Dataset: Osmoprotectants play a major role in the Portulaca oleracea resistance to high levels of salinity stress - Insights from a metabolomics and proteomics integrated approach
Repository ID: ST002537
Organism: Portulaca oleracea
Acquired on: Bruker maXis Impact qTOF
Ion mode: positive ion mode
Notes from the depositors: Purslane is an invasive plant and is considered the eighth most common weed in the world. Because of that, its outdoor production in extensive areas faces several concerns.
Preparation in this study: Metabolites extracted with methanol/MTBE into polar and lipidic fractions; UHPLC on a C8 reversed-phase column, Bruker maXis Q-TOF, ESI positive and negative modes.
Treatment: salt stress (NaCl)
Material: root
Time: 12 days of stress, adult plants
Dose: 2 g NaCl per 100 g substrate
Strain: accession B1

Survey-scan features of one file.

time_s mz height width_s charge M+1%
844 307.2 2.4e3 5 - -
844 810.1 9.4e2 14 - -
844 368.4 8.3e2 7 - -
844 301.1 1.3e3 10 - -
844 533.5 8.4e2 4 - -
846 307.2 2.2e3 4 - -
846 327.2 1.4e3 4 - -
846 863.7 1.2e3 15 - -
846 680.6 8.4e2 12 - -
846 751.5 9.2e2 21 - -
847 719.9 8.8e2 5 - -
847 681.5 1.2e3 17 - -
847 925.7 1.0e3 15 - -
847 839.1 9.2e2 30 - -
847 681.2 9.0e2 4 - -
848 751.5 9.2e2 21 - -
849 526.4 8.8e2 3 - -
849 329.2 1.9e3 87 - -
850 327.2 1.5e3 12 - -
850 868.7 9.4e2 4 - -
850 285.0 1.6e3 15 - -
850 758.9 1.1e3 51 - -
851 711.6 1.1e3 9 - -
851 489.8 8.8e2 6 - -
851 897.1 8.9e2 8 - -
852 307.2 2.2e3 4 - -
852 457.3 2.1e3 44 - -
853 361.0 9.4e2 5 - -
853 855.6 9.6e2 3 - -
854 473.8 9.2e2 14 - -
854 661.8 9.0e2 4 - -
854 307.2 2.2e3 4 - -
855 868.7 1.3e3 6 - -
855 486.3 9.5e2 9 - -
855 700.5 8.7e2 7 - -
855 817.3 8.3e2 6 - -
855 417.3 8.3e2 2 - -
855 327.0 1.2e3 23 - -
855 758.6 9.1e2 7 - -
856 289.2 2.3e3 5 - -
856 362.9 1.6e3 4 - -
856 433.3 1.1e3 14 - -
857 727.6 1.8e3 11 1 68
857 301.1 1.4e3 10 - -
857 781.1 9.2e2 6 - -
857 954.7 9.0e2 15 - -
857 700.8 8.4e2 6 - -
858 728.7 9.0e2 11 - -
858 571.4 8.2e2 6 - -
859 409.4 1.1e3 12 - -
859 369.3 1.1e3 3 - -
859 780.6 1.1e3 31 - -
859 353.3 8.8e2 6 - -
860 327.2 1.4e3 3 - -
860 293.2 1.4e3 30 - -
860 759.2 1.1e3 47 - -
860 926.7 8.5e2 5 - -
860 727.7 2.1e3 14 - -
860 301.0 1.0e3 7 - -
860 867.6 1.0e3 13 - -
860 836.3 8.2e2 15 - -
861 362.9 1.3e3 2 - -
861 855.6 9.2e2 5 - -
861 307.2 2.5e3 5 - -
862 739.5 1.1e3 12 - -
862 894.3 8.3e2 14 - -
862 362.9 1.1e3 2 - -
862 816.9 9.2e2 25 - -
862 1071.3 8.8e2 5 - -
863 295.0 2.0e3 3 - -
863 285.0 2.0e3 17 - -
863 327.0 1.4e3 41 - -
863 388.1 8.8e2 11 - -
865 430.9 1.2e3 22 - -
866 892.7 8.5e2 6 - -
866 778.6 8.4e2 5 - -
866 461.4 1.3e3 6 - -
867 479.2 9.9e2 4 - -
867 706.7 1.1e3 25 - -
867 719.9 9.9e2 16 - -
867 809.6 9.8e2 91 - -
867 431.2 8.9e2 5 - -
868 491.8 1.0e3 49 - -
868 778.2 9.5e2 17 - -
868 344.2 8.3e2 16 - -
869 875.7 1.0e3 10 - -
870 327.2 1.4e3 7 - -
870 368.4 9.3e2 8 - -
871 397.4 1.3e3 5 - -
871 891.7 1.9e3 12 - -
871 378.9 1.4e3 28 - -
871 925.7 1.1e3 12 - -
871 797.6 9.9e2 22 - -
872 896.8 1.9e3 8 - -
872 327.2 1.5e3 16 - -
872 438.4 8.4e2 14 - -
873 307.2 1.9e3 2 - -
873 406.3 8.8e2 6 - -
873 913.7 1.1e3 5 - -
874 739.5 1.1e3 43 - -
